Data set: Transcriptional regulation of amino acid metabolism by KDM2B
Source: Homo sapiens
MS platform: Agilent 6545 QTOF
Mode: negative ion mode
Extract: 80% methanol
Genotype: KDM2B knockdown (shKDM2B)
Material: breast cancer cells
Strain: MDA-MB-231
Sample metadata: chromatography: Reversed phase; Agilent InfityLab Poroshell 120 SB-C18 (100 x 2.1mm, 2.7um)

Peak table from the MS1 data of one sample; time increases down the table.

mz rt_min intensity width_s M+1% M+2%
465.903 1.24 2.6e5 3 - -
316.012 1.24 2.5e5 4 - -
201.801 1.24 2.5e5 8 - -
515.912 1.24 2.4e5 3 - -
259.808 1.24 2.4e5 3 - -
119.034 1.24 2.4e5 7 - -
136.032 1.24 2.3e5 5 - -
516.950 1.24 2.1e5 3 - -
512.909 1.24 2.1e5 4 - -
325.960 1.24 2.1e5 3 - -
497.972 1.24 2.1e5 3 - -
395.096 1.24 2.0e5 3 - -
373.971 1.24 1.9e5 3 - -
632.719 1.24 1.9e5 5 - -
523.864 1.24 1.8e5 3 - -
362.998 1.24 1.8e5 3 - -
399.994 1.24 1.8e5 3 - -
519.954 1.24 1.7e5 3 - -
207.044 1.24 1.6e5 3 - -
258.873 1.24 1.6e5 4 - -
365.073 1.24 1.5e5 5 - -
692.722 1.24 1.3e5 5 - -
656.746 1.24 1.2e5 5 - -
690.678 1.24 9.9e4 5 - -
688.681 1.24 9.8e4 3 - -
121.990 1.24 7.0e4 5 - -
716.702 1.24 6.6e4 3 - -
378.013 1.25 3.6e5 3 - -
634.764 1.25 3.5e5 3 - -
696.764 1.25 3.4e5 3 - -
652.801 1.25 3.3e5 2 - -
483.940 1.25 3.2e5 3 - -
225.061 1.25 3.1e5 12 - -
232.902 1.25 2.9e5 4 - -
230.858 1.25 2.7e5 5 - -
516.803 1.25 2.7e5 4 - -
172.898 1.25 2.3e5 5 - -
377.086 1.25 2.2e5 7 - -
478.828 1.25 2.0e5 3 - -
247.057 1.25 2.0e5 3 - -
212.023 1.25 1.8e5 7 - -
816.723 1.25 1.7e5 2 - -
242.080 1.25 1.7e5 6 - -
596.743 1.25 1.5e5 3 - -
221.984 1.25 1.3e5 3 - -
427.074 1.25 1.2e5 3 - -
794.740 1.25 1.2e5 3 - -
152.001 1.25 1.2e5 5 - -
475.990 1.25 1.1e5 3 - -
251.989 1.25 1.1e5 3 - -
574.910 1.25 1.1e5 3 - -
754.722 1.25 9.1e4 3 - -
538.784 1.25 8.5e4 3 - -
418.825 1.25 7.3e4 4 - -
343.091 1.26 2.9e5 7 - -
300.049 1.26 2.6e5 8 - -
492.824 1.26 2.2e5 4 - -
598.788 1.26 1.5e5 3 - -
405.091 1.26 1.5e5 4 - -
406.075 1.26 1.3e5 5 - -
345.088 1.26 1.1e5 3 - -
374.861 1.26 1.1e5 3 - -
704.052 1.26 9.3e4 9 - -
824.011 1.26 8.7e4 6 - -
379.083 1.26 8.3e4 5 - -
595.949 1.26 7.6e4 3 - -
845.994 1.26 7.5e4 7 - -
493.773 1.26 5.4e4 4 - -
587.916 1.28 1.4e5 3 - -
583.876 1.28 1.3e5 3 - -
565.934 1.28 1.2e5 4 - -
511.451 1.28 1.1e5 5 - -
867.974 1.28 1.0e5 8 - -
539.409 1.28 6.7e4 7 - -
405.957 1.29 3.6e5 3 - -
347.998 1.29 3.4e5 3 - -
463.915 1.29 3.1e5 3 - -
525.915 1.29 2.0e5 3 - -
521.874 1.29 1.9e5 3 - -
233.078 1.29 1.8e5 5 - -
467.957 1.29 1.7e5 4 - -
188.020 1.29 1.7e5 4 - -
281.956 1.29 1.4e5 3 - -
428.058 1.29 1.4e5 5 - -
250.021 1.29 1.0e5 3 - -
522.954 1.29 8.9e4 9 - -
344.076 1.29 8.9e4 6 - -
645.875 1.29 8.1e4 3 - -
542.451 1.29 7.5e4 5 - -
685.007 1.29 7.1e4 7 - -
398.789 1.29 4.7e4 6 - -
343.956 1.30 3.2e5 3 - -
465.913 1.30 2.1e5 3 - -
366.058 1.30 1.8e5 4 - -
122.974 1.30 1.8e5 5 - -
307.980 1.30 1.7e5 3 - -
245.979 1.30 1.6e5 4 - -
523.872 1.30 1.6e5 3 - -
461.872 1.30 1.5e5 4 - -
581.830 1.30 1.3e5 3 - -
407.955 1.30 1.2e5 2 - -
579.833 1.30 1.2e5 4 - -
222.007 1.30 1.1e5 2 - -
305.935 1.30 1.1e5 3 - -
519.831 1.30 1.1e5 3 - -
523.077 1.30 1.0e5 5 - -
459.874 1.30 1.0e5 3 - -
520.651 1.30 6.7e4 5 - -
509.430 1.30 6.7e4 5 - -
367.935 1.30 6.5e4 5 - -
570.410 1.30 5.9e4 6 - -
425.895 1.30 5.7e4 3 - -
515.788 1.30 5.6e4 3 - -
129.018 1.30 5.1e4 4 - -
369.000 1.30 4.1e4 7 - -
184.985 1.31 3.4e5 8 - -
410.742 1.31 2.7e5 6 - -
318.059 1.31 1.8e5 5 - -
468.701 1.31 1.4e5 6 - -
283.079 1.31 1.4e5 4 - -
193.815 1.31 1.3e5 8 - -
341.913 1.31 1.1e5 3 - -
457.829 1.31 9.1e4 3 - -
759.128 1.31 8.1e4 4 - -
639.789 1.31 7.9e4 3 - -
330.050 1.31 7.6e4 3 - -
540.431 1.31 7.1e4 3 - -
706.989 1.31 4.6e4 6 - -
646.619 1.31 4.6e4 6 - -
229.989 1.31 3.6e4 5 - -
153.867 1.32 2.5e5 5 - -
155.864 1.32 1.8e5 5 - -
188.897 1.32 7.9e4 8 - -
267.963 1.32 7.4e4 6 - -
296.993 1.32 6.9e4 3 - -
400.693 1.32 5.1e4 6 - -
190.894 1.32 4.8e4 4 - -
426.716 1.32 4.4e4 4 - -
481.449 1.32 3.9e4 7 - -
399.751 1.32 3.7e4 5 - -
436.966 1.32 3.7e4 6 - -
213.010 1.33 3.1e5 3 - -
160.060 1.33 2.9e5 5 - -
116.927 1.33 2.3e5 6 - -
242.985 1.33 1.5e5 3 - -
412.740 1.33 1.5e5 5 - -
403.999 1.33 1.4e5 12 - -
382.722 1.33 1.4e5 6 - -
470.698 1.33 1.3e5 4 - -
502.634 1.33 1.3e5 6 - -
178.036 1.33 1.2e5 3 - -
500.636 1.33 1.0e5 6 - -
562.590 1.33 8.6e4 4 - -
290.969 1.33 8.1e4 3 - -
209.023 1.33 7.9e4 3 - -
294.949 1.33 7.1e4 4 - -
586.616 1.33 7.0e4 5 - -
236.989 1.33 6.8e4 3 - -
689.016 1.33 6.3e4 5 - -
558.595 1.33 6.0e4 4 - -
597.367 1.33 5.6e4 4 - -
480.450 1.33 5.6e4 4 - -
622.591 1.33 5.5e4 4 - -
568.388 1.33 5.5e4 4 - -
470.982 1.33 5.4e4 9 - -
602.896 1.33 4.9e4 4 - -
542.892 1.33 4.8e4 8 - -
532.698 1.33 4.5e4 4 - -
439.721 1.33 4.3e4 4 - -
476.888 1.33 3.8e4 5 - -
484.672 1.33 3.6e4 3 - -
548.379 1.33 3.4e4 4 - -
89.023 1.35 2.4e5 10 - -
274.105 1.35 2.3e5 6 - -
234.992 1.35 2.0e5 3 - -
805.975 1.35 1.9e5 8 26 34
444.674 1.35 1.8e5 4 - -
149.044 1.35 1.7e5 8 - -
863.932 1.35 1.1e5 8 - -
482.935 1.35 9.9e4 5 - -
528.657 1.35 9.9e4 5 - -
560.592 1.35 9.7e4 6 - -
526.659 1.35 9.6e4 6 - -
114.055 1.35 9.1e4 8 - -
584.619 1.35 7.9e4 5 - -
458.948 1.35 7.6e4 7 - -
208.028 1.35 7.0e4 4 - -
440.680 1.35 6.3e4 8 - -
115.919 1.35 5.5e4 5 - -
644.989 1.35 5.5e4 6 - -
460.648 1.35 4.5e4 5 - -
117.927 1.35 3.6e4 5 - -
921.893 1.35 3.5e4 3 - -
458.652 1.35 3.4e4 4 - -
360.971 1.36 2.4e5 8 - -
425.081 1.36 2.0e5 5 - -
116.034 1.36 1.0e5 10 - -
418.929 1.36 8.3e4 6 - -
148.006 1.36 8.1e4 5 - -
865.930 1.36 7.0e4 7 - -
447.063 1.36 7.0e4 5 - -
380.016 1.36 6.5e4 4 - -
226.949 1.36 3.8e4 5 - -
743.974 1.37 3.5e5 6 28 63
261.073 1.37 2.1e5 5 - -
218.873 1.37 2.0e5 7 - -
803.929 1.37 1.7e5 4 15 -
801.933 1.37 1.6e5 4 - -
280.827 1.37 1.3e5 3 - -
205.839 1.37 1.0e5 8 - -
657.037 1.37 9.7e4 4 47 -
861.888 1.37 8.7e4 6 - -
338.786 1.37 8.0e4 5 - -
537.388 1.37 7.8e4 4 - -
628.558 1.37 7.5e4 4 - -
859.892 1.37 6.3e4 5 - -
407.032 1.37 6.3e4 4 - -
717.017 1.37 5.6e4 4 - -
577.357 1.37 5.2e4 4 - -
566.368 1.37 5.2e4 4 - -
644.031 1.37 4.7e4 3 - -
638.065 1.37 4.6e4 6 - -
467.034 1.37 4.3e4 4 - -
484.933 1.37 3.9e4 4 - -
518.607 1.37 3.8e4 4 - -
565.345 1.37 3.7e4 4 - -
244.898 1.37 3.4e4 4 - -
209.833 1.37 3.4e4 4 - -
140.912 1.38 2.0e5 6 - -
418.113 1.38 1.7e5 4 - -
405.034 1.38 1.1e5 4 - -
656.076 1.38 9.7e4 10 - -
357.105 1.38 9.6e4 5 - -
696.045 1.38 8.0e4 8 - -
409.076 1.38 7.2e4 6 - -
707.997 1.38 7.1e4 6 - -
464.989 1.38 3.9e4 4 - -
201.053 1.39 9.2e4 3 - -
742.218 1.39 5.2e4 3 - -
306.919 1.39 4.4e4 3 - -
236.023 1.40 3.5e5 4 - -
189.020 1.40 3.1e5 3 - -
580.166 1.40 2.4e5 3 31 36
621.881 1.40 2.3e5 4 - -
623.879 1.40 2.2e5 4 - -
162.977 1.40 1.8e5 3 - -
247.093 1.40 1.8e5 3 - -
158.013 1.40 1.4e5 6 - -
627.921 1.40 1.2e5 4 - -
538.532 1.40 1.1e5 3 - -
219.031 1.40 1.0e5 3 - -
683.880 1.40 1.0e5 3 - -
188.024 1.40 9.0e4 3 - -
685.878 1.40 8.2e4 4 - -
681.836 1.40 7.9e4 5 - -
437.962 1.40 7.6e4 3 - -
539.139 1.40 7.2e4 4 - -
631.910 1.40 6.4e4 3 - -
590.193 1.40 5.7e4 3 - -
151.060 1.40 5.6e4 5 - -
622.069 1.40 5.3e4 6 - -
439.959 1.40 5.1e4 3 - -
633.909 1.40 4.9e4 4 - -
92.005 1.40 3.7e4 16 - -
1055.086 1.40 3.7e4 3 - -
579.029 1.42 3.3e5 5 - -
477.984 1.42 3.1e5 3 - -
380.004 1.42 3.1e5 3 - -
918.999 1.42 3.0e5 3 24 -
192.033 1.42 2.3e5 10 - -
891.031 1.42 2.1e5 3 - -
233.078 1.42 2.0e5 3 - -
575.951 1.42 1.9e5 3 - -
243.027 1.42 1.8e5 3 - -
573.951 1.42 1.7e5 3 - -
498.980 1.42 1.5e5 3 - -
187.037 1.42 1.4e5 3 - -
771.056 1.42 1.2e5 3 - -
386.017 1.42 1.2e5 3 - -
211.001 1.42 1.1e5 3 - -
299.037 1.42 1.1e5 3 - -
420.023 1.42 1.1e5 3 - -
933.019 1.42 1.1e5 3 - -
669.912 1.42 1.1e5 11 - -
290.088 1.42 1.0e5 3 - -
580.049 1.42 9.8e4 3 - -
326.065 1.42 9.7e4 3 - -
476.023 1.42 9.7e4 3 - -
336.051 1.42 9.7e4 3 - -
227.026 1.42 9.4e4 3 - -
762.537 1.42 8.3e4 3 - -
643.959 1.42 7.4e4 3 - -
601.009 1.42 7.3e4 3 - -
424.006 1.42 7.1e4 3 - -
517.968 1.42 6.8e4 3 - -
487.988 1.42 6.6e4 3 - -
616.024 1.42 6.4e4 3 - -
391.919 1.42 5.9e4 3 - -
376.099 1.42 5.7e4 3 - -
318.094 1.42 5.7e4 3 - -
732.489 1.42 5.1e4 3 - -
554.031 1.42 4.6e4 3 - -
649.906 1.42 4.2e4 3 - -
466.470 1.42 4.0e4 3 - -
207.050 1.43 3.4e5 19 - -
119.034 1.43 2.8e5 7 - -
647.929 1.43 2.2e5 10 - -
287.995 1.43 2.0e5 6 - -
955.000 1.43 1.8e5 4 - -
869.049 1.43 1.8e5 3 - -
175.035 1.43 1.8e5 3 - -
639.030 1.43 1.3e5 4 - -
501.974 1.43 1.3e5 6 - -
605.075 1.43 1.1e5 4 - -
976.979 1.43 9.0e4 3 - -
456.076 1.43 8.0e4 4 - -
913.013 1.43 8.0e4 3 - -
998.966 1.43 7.7e4 3 - -
517.111 1.43 6.4e4 3 - -
934.992 1.43 6.3e4 2 - -
661.012 1.43 6.1e4 4 - -
465.982 1.43 5.4e4 4 - -
97.719 1.43 5.2e4 3 - -
1020.944 1.43 4.2e4 3 - -
102.018 1.44 2.8e5 6 - -
750.059 1.44 1.3e5 3 - -
274.025 1.44 9.7e4 3 - -
539.994 1.44 9.7e4 4 - -
701.989 1.44 5.9e4 8 - -
762.077 1.44 5.7e4 3 - -
122.023 1.44 5.4e4 36 - -
350.950 1.44 3.9e4 3 - -
137.023 1.44 3.7e4 11 - -
852.008 1.44 3.6e4 4 - -
248.931 1.45 3.2e5 4 - -
457.050 1.45 3.2e5 3 - -
421.007 1.45 3.0e5 4 10 -
521.959 1.45 2.8e5 6 - -
250.928 1.45 2.3e5 4 - -
549.953 1.45 2.3e5 13 - -
201.001 1.45 2.1e5 5 - -
346.021 1.45 2.0e5 4 - -
561.977 1.45 1.9e5 6 - -
310.932 1.45 1.6e5 5 - -
661.994 1.45 1.4e5 3 - -
587.927 1.45 1.2e5 13 - -
230.991 1.45 1.2e5 3 - -
222.983 1.45 1.2e5 3 - -
332.914 1.45 1.2e5 3 - -
235.027 1.45 1.1e5 5 - -
772.041 1.45 1.0e5 3 - -
595.958 1.45 1.0e5 9 - -
579.915 1.45 9.9e4 6 - -
216.019 1.45 9.8e4 3 - -
583.958 1.45 8.8e4 5 - -
196.028 1.45 8.4e4 3 - -
408.976 1.45 8.4e4 3 - -
308.887 1.45 8.3e4 3 - -
764.052 1.45 7.5e4 3 - -
510.004 1.45 7.4e4 5 - -
368.891 1.45 6.9e4 3 - -
126.018 1.45 6.4e4 6 - -
705.956 1.45 6.2e4 5 - -
543.943 1.45 6.1e4 11 - -
485.102 1.45 6.0e4 5 - -
344.015 1.45 5.8e4 3 - -
247.026 1.45 5.6e4 2 - -
312.929 1.45 5.2e4 3 - -
613.929 1.45 5.1e4 3 - -
601.903 1.45 4.5e4 6 - -
873.989 1.45 4.4e4 4 - -
370.888 1.45 4.0e4 3 - -
740.979 1.45 3.9e4 5 - -
481.114 1.45 3.4e4 5 - -
391.016 1.46 2.2e5 4 - -
328.872 1.46 1.9e5 3 - -
438.947 1.46 1.5e5 5 - -
144.029 1.46 1.4e5 5 - -
440.942 1.46 1.0e5 3 - -
496.904 1.46 7.1e4 4 - -
620.002 1.46 6.0e4 3 - -
514.053 1.46 5.5e4 3 - -
446.788 1.46 5.3e4 3 - -
171.995 1.46 4.0e4 6 - -
655.024 1.46 3.8e4 4 - -
345.010 1.46 3.5e4 4 - -
162.022 1.47 2.0e5 6 - -
274.887 1.47 1.7e5 8 - -
169.998 1.47 1.4e5 6 - -
258.005 1.47 1.3e5 7 - -
305.935 1.47 9.8e4 6 - -
302.049 1.47 8.5e4 3 - -
504.943 1.47 4.8e4 12 - -
249.974 1.48 2.9e5 6 - -
206.001 1.48 2.6e5 3 - -
309.977 1.48 2.2e5 5 - -
266.005 1.48 1.8e5 4 - -
261.963 1.48 1.7e5 4 - -
98.023 1.48 1.6e5 9 - -
271.956 1.48 1.6e5 4 - -
